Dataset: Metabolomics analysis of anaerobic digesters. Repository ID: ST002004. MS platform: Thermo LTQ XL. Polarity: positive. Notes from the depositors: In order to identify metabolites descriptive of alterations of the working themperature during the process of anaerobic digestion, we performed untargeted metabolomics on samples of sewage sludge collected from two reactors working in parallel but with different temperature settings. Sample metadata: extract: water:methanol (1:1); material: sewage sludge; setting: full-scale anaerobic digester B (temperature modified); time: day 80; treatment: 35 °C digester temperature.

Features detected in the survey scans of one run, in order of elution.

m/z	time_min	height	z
320.295	6.67	3.5e4	-
429.318	6.67	1.6e4	-
60.044	6.69	3.3e5	-
556.405	6.69	5.0e4	2
672.490	6.69	2.2e4	-
518.316	6.69	1.6e4	-
102.074	6.69	1.6e4	-
528.386	6.69	1.4e4	-
566.870	6.69	1.3e4	-
371.265	6.69	1.3e4	-
164.105	6.69	1.2e4	-
498.363	6.72	3.3e4	-
325.228	6.72	1.8e4	-
602.428	6.72	9.7e3	-
363.329	6.72	8.5e3	-
321.298	6.72	8.0e3	-
388.254	6.72	8.0e3	-
356.352	6.73	2.4e4	-
585.287	6.73	1.8e4	-
586.429	6.73	1.4e4	-
256.300	6.73	8.4e3	-
244.263	6.75	1.8e5	1
118.086	6.75	5.8e4	-
176.139	6.75	2.7e4	-
372.347	6.75	2.1e4	-
274.260	6.75	1.1e4	-
101.069	6.75	8.7e3	-
329.324	6.75	8.3e3	-
214.253	6.76	3.7e4	1
746.526	6.76	9.8e3	-
636.460	6.78	9.6e3	2
153.089	6.78	8.8e3	-
275.271	6.78	8.4e3	-
60.044	6.79	3.7e5	-
79.989	6.79	2.9e5	-
228.268	6.79	6.8e4	1
564.358	6.79	4.7e4	1
262.201	6.79	1.1e4	-
260.222	6.79	9.1e3	-
330.336	6.81	3.6e4	1
